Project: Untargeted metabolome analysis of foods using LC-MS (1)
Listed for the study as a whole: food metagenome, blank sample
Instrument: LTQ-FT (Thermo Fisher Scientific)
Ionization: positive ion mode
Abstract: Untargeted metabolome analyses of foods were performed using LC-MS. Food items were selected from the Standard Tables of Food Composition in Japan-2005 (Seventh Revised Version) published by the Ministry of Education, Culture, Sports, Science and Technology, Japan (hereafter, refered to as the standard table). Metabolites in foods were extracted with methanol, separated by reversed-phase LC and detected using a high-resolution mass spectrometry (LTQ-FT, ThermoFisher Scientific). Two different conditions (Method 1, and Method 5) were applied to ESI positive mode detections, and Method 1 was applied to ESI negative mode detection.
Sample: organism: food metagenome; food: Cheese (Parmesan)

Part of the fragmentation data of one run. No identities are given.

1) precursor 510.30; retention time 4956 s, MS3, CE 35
Ion m/z|Rel. Int.
173.1848|1958
201.2236|2038
213.3402|1406
249.3059|2099
295.4717|2411
313.2912|2641
343.1290|3828
356.5515|2032
357.4410|2431
467.4736|9999

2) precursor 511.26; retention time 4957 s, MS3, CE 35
Ion m/z|Rel. Int.
296.5164|2480
313.2914|3125
314.3882|9999
352.3054|1374
356.6699|5053
357.4406|3042
404.8938|1454
467.3090|3730
468.3679|9657
493.7481|1809

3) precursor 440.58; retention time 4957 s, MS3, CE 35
Ion m/z|Rel. Int.
137.3891|3056
229.3221|9999
240.2613|5605
270.0603|4545
370.9620|2544

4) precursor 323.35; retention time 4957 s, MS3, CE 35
Ion m/z|Rel. Int.
118.6628|2273
149.1660|2866
152.8106|2619
182.9514|3069
193.0031|2352
245.3054|7714
247.2252|9355
286.9587|2973
305.3425|9999
307.2234|2264

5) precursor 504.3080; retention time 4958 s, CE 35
Ion m/z|Rel. Int.
363.3405|9999
486.3228|576

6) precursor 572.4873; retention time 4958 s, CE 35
Ion m/z|Rel. Int.
299.2815|2212
327.3478|7201
328.2615|1904
355.3894|2125
383.3545|2988
384.3007|1805
411.3435|2651
412.4807|1439
439.3826|9999
440.5280|5497

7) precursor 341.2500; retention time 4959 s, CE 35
Ion m/z|Rel. Int.
161.0669|493
305.3802|463
323.2786|9999

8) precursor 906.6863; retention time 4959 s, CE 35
Ion m/z|Rel. Int.
498.4953|3181
582.4028|9999
827.3739|663
845.5441|884
860.9110|666
870.5449|1369
889.2703|1204

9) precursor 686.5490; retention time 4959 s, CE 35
Ion m/z|Rel. Int.
355.1893|8007
411.4359|6298
425.4517|3269
521.3738|2746
537.1934|7665
566.5297|7280
576.3443|3210
626.7410|2856
668.4283|9999
670.4396|3586

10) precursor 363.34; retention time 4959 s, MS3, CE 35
Ion m/z|Rel. Int.
130.9782|9999
133.0391|3759
145.3260|5390
148.9488|4484
159.0520|3283
163.0952|6181
173.1640|4191
174.7495|3913
201.1124|3278
345.4426|3469

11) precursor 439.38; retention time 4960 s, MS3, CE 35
Ion m/z|Rel. Int.
169.3374|9999

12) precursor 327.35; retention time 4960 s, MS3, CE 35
Ion m/z|Rel. Int.
154.7749|9999
